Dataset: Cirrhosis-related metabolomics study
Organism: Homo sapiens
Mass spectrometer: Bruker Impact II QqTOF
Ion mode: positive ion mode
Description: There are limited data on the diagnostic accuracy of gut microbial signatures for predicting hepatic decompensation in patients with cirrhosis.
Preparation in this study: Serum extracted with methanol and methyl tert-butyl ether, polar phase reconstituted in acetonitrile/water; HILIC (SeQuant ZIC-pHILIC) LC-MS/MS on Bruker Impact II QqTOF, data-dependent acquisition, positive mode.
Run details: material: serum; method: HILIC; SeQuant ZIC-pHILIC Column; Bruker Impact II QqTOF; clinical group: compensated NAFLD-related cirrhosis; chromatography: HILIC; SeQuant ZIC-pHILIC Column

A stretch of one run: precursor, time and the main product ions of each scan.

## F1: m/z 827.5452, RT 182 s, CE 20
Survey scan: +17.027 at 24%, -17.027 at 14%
[89.060, 42]
[101.060, 12]
[101.096, 16]
[103.075, 27]
[133.084, 42]
[145.121, 16]
[147.101, 30]
[155.008, 25]
[159.135, 12]
[173.019, 16]
[191.127, 16]
[263.234, 35]
[337.273, 59]
[338.277, 15]
[339.290, 22]
[417.241, 100]
[418.243, 30]
[419.254, 59]
[420.256, 12]
[435.250, 31]
[549.483, 23]
[827.540, 63]

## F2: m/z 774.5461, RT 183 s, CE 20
[87.044, 22]
[87.081, 27]
[89.060, 100]
[101.060, 27]
[101.096, 20]
[103.076, 61]
[133.085, 79]
[145.121, 21]
[147.100, 37]
[159.136, 24]
[177.110, 25]
[191.126, 22]
[205.142, 26]
[362.118, 39]

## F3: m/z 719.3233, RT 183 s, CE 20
[87.081, 19]
[89.060, 100]
[101.096, 24]
[103.075, 53]
[115.111, 15]
[133.084, 62]
[145.121, 16]
[147.100, 61]
[161.117, 15]
[177.109, 23]
[191.126, 29]
[205.143, 14]
[235.154, 16]

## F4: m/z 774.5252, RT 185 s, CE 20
[73.065, 15]
[87.080, 19]
[89.060, 100]
[101.060, 27]
[101.096, 15]
[103.075, 55]
[133.085, 66]
[145.121, 17]
[147.100, 44]
[159.137, 15]
[177.110, 22]
[191.127, 29]
[205.142, 18]
[362.119, 39]

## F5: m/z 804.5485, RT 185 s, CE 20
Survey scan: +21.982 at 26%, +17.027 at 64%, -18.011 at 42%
[87.044, 12]
[87.080, 10]
[89.060, 42]
[101.095, 8]
[103.075, 30]
[129.091, 8]
[131.105, 8]
[133.086, 28]
[147.101, 17]
[155.008, 11]
[159.138, 11]
[177.112, 12]
[191.126, 15]
[235.152, 8]
[313.273, 45]
[314.279, 9]
[393.241, 100]
[394.245, 26]
[395.256, 8]
[411.253, 14]
[417.238, 9]
[804.546, 20]

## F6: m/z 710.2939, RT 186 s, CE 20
[87.081, 14]
[89.060, 100]
[101.060, 16]
[101.096, 17]
[103.076, 44]
[129.090, 17]
[131.105, 16]
[133.085, 50]
[147.100, 40]
[161.115, 14]
[177.111, 19]
[191.127, 29]
[301.117, 57]
[302.121, 16]

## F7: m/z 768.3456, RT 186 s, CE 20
[87.080, 22]
[89.060, 100]
[101.060, 24]
[101.096, 24]
[103.075, 65]
[115.110, 21]
[117.091, 21]
[129.091, 22]
[133.084, 80]
[145.122, 18]
[147.101, 50]
[159.137, 17]
[177.111, 31]
[191.127, 25]
[205.141, 20]
[301.118, 34]
[333.146, 36]
[362.115, 18]
[393.241, 18]

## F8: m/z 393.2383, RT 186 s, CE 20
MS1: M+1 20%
[71.085, 10]
[149.071, 9]
[155.008, 29]
[229.143, 10]
[376.259, 100]
[377.263, 15]

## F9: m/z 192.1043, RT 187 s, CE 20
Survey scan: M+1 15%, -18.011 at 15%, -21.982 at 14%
[89.060, 56]
[108.048, 13]
[128.107, 100]
[129.109, 11]
[133.085, 12]

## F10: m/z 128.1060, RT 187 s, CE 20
[128.107, 100]

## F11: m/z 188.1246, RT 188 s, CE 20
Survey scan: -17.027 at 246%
[100.076, 100]
[130.065, 36]

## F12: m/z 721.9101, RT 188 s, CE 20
[89.060, 100]
[101.059, 17]
[103.076, 40]
[115.111, 12]
[133.085, 61]
[147.101, 38]
[159.137, 20]
[161.116, 13]
[177.111, 22]
[191.127, 26]
[333.144, 32]

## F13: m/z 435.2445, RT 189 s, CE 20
[95.086, 27]
[98.984, 25]
[155.010, 70]
[173.021, 34]
[229.143, 100]
[257.175, 34]
[263.237, 43]
[337.276, 90]
[339.286, 38]
[383.208, 24]
[399.242, 50]
[401.217, 59]
[417.244, 32]
[419.255, 39]

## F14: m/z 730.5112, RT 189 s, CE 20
[73.064, 15]
[87.080, 20]
[89.059, 100]
[101.060, 13]
[101.096, 24]
[103.076, 57]
[115.111, 15]
[117.091, 17]
[129.089, 13]
[131.070, 14]
[133.085, 81]
[147.100, 31]
[177.111, 23]
[191.126, 29]
[205.144, 15]
[235.154, 13]
[301.116, 15]

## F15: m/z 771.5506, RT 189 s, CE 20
[87.043, 21]
[87.081, 30]
[89.060, 100]
[101.059, 24]
[103.076, 57]
[131.105, 21]
[133.086, 82]
[145.122, 23]
[147.101, 74]
[159.137, 27]
[177.111, 40]
[191.126, 55]
[333.148, 22]
[362.120, 25]
[770.037, 27]

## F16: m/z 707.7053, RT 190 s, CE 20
[89.059, 99]
[103.076, 92]
[117.091, 28]
[133.085, 100]
[147.101, 72]
[159.136, 28]
[161.117, 27]
[177.111, 34]
[191.127, 41]
[205.141, 25]
[301.117, 76]
[315.132, 47]
[705.486, 26]

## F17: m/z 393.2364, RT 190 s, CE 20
[71.085, 15]
[81.069, 17]
[95.085, 16]
[155.010, 53]
[229.142, 15]
[257.174, 13]
[376.260, 100]
[377.261, 28]

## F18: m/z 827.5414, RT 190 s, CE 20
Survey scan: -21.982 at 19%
[87.079, 15]
[89.060, 51]
[101.060, 10]
[103.076, 29]
[133.085, 28]
[147.099, 20]
[155.011, 13]
[159.137, 12]
[191.127, 10]
[263.237, 28]
[337.273, 54]
[338.277, 13]
[339.290, 17]
[417.242, 100]
[418.245, 24]
[419.254, 49]
[420.259, 13]
[435.252, 25]
[437.265, 13]
[549.492, 18]
[827.544, 58]

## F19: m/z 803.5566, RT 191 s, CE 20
[89.060, 42]
[99.080, 8]
[101.060, 8]
[103.075, 26]
[133.085, 28]
[147.101, 16]
[155.009, 9]
[177.112, 14]
[191.127, 13]
[313.274, 39]
[391.225, 18]
[393.241, 100]
[394.245, 27]
[411.252, 18]
[803.545, 41]

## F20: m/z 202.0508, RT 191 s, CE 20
[86.096, 100]
[123.079, 88]

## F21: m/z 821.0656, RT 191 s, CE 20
[87.044, 28]
[87.080, 25]
[89.060, 100]
[103.076, 38]
[133.085, 72]
[145.121, 22]
[147.099, 44]
[159.136, 26]
[177.110, 26]
[191.127, 31]
[333.147, 27]
[393.239, 34]

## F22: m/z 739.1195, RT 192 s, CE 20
[73.064, 16]
[87.044, 17]
[87.080, 26]
[89.060, 100]
[101.060, 20]
[103.075, 43]
[133.085, 72]
[145.122, 15]
[147.101, 33]
[177.111, 27]
[191.125, 30]
[205.143, 20]
[301.117, 24]
[333.149, 46]

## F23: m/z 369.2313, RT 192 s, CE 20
[71.085, 84]
[99.081, 100]
[103.040, 76]
[301.217, 69]
[351.218, 80]

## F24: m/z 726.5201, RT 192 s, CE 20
[87.045, 14]
[87.081, 18]
[89.060, 78]
[101.060, 20]
[103.076, 57]
[131.104, 14]
[133.085, 61]
[147.100, 24]
[177.112, 25]
[191.127, 17]
[205.143, 14]
[315.133, 19]
[333.144, 100]
[334.148, 27]
[726.510, 12]

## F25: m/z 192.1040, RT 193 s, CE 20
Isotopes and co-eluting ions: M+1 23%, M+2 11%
[89.060, 11]
[108.048, 9]
[128.106, 100]
[129.110, 9]

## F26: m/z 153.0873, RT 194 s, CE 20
[100.075, 37]
[109.077, 100]
[128.070, 61]

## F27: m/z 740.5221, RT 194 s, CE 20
[87.044, 13]
[89.060, 45]
[101.060, 7]
[101.096, 9]
[103.075, 17]
[117.091, 9]
[133.085, 32]
[147.101, 16]
[177.110, 9]
[191.126, 15]
[301.118, 7]
[333.145, 100]
[334.149, 21]

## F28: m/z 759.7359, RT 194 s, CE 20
[87.044, 23]
[87.080, 18]
[89.060, 100]
[101.060, 22]
[103.076, 53]
[117.090, 15]
[129.091, 15]
[133.085, 72]
[145.121, 17]
[147.101, 33]
[159.138, 18]
[177.111, 23]
[191.126, 38]
[205.142, 18]

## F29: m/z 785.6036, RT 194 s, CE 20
[87.044, 14]
[87.081, 12]
[89.060, 75]
[101.096, 13]
[103.075, 38]
[117.091, 16]
[133.085, 54]
[147.101, 21]
[159.137, 14]
[177.110, 23]
[191.127, 19]
[205.143, 13]
[357.279, 100]
[358.282, 43]
[375.290, 22]
[393.244, 15]
[785.595, 40]

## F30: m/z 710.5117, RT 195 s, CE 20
[73.028, 16]
[87.044, 17]
[89.060, 100]
[103.075, 46]
[133.085, 66]
[147.101, 21]
[159.135, 14]
[177.112, 20]
[191.128, 22]
[301.117, 28]
[315.135, 16]
